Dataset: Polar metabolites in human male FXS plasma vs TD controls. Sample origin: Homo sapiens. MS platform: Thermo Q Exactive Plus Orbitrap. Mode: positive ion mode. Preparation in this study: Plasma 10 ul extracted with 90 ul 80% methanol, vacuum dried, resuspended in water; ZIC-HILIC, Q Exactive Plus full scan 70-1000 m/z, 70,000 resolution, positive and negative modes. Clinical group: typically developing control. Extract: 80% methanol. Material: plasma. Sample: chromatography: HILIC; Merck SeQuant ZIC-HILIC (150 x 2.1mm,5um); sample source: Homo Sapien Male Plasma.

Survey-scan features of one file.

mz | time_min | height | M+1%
230.150 | 10.49 | 8.9e4 | -
161.128 | 10.49 | 7.0e4 | -
191.186 | 10.51 | 1.1e5 | -
218.984 | 10.51 | 8.0e4 | -
803.277 | 10.53 | 2.6e5 | -
721.020 | 10.53 | 2.0e5 | -
780.854 | 10.53 | 1.6e5 | -
268.186 | 10.53 | 1.1e5 | -
193.155 | 10.53 | 9.9e4 | -
719.137 | 10.53 | 8.0e4 | -
220.925 | 10.56 | 1.1e5 | -
143.154 | 10.56 | 8.7e4 | -
163.112 | 10.56 | 8.7e4 | -
182.129 | 10.56 | 7.7e4 | -
780.968 | 10.58 | 1.2e5 | -
158.129 | 10.63 | 1.6e5 | -
118.091 | 10.63 | 7.2e4 | -
160.097 | 10.63 | 6.4e4 | -
312.212 | 10.65 | 1.0e5 | -
826.991 | 10.65 | 9.7e4 | -
781.021 | 10.68 | 1.8e5 | -
298.197 | 10.68 | 1.1e5 | -
119.085 | 10.70 | 8.1e4 | -
164.920 | 10.75 | 1.0e5 | -
139.106 | 10.75 | 7.8e4 | -
118.091 | 10.75 | 7.7e4 | -
279.093 | 10.75 | 6.2e4 | -
224.979 | 10.80 | 5.6e4 | -
132.065 | 10.82 | 1.6e5 | -
244.023 | 10.82 | 6.8e4 | -
160.060 | 10.85 | 2.2e5 | -
218.974 | 10.85 | 1.3e5 | -
235.092 | 10.85 | 6.5e4 | -
134.081 | 10.85 | 5.7e4 | -
262.888 | 10.87 | 1.0e5 | -
284.196 | 10.90 | 1.6e5 | -
202.997 | 10.90 | 1.1e5 | -
260.001 | 10.90 | 8.5e4 | -
164.092 | 10.90 | 6.2e4 | -
142.938 | 10.92 | 2.1e5 | -
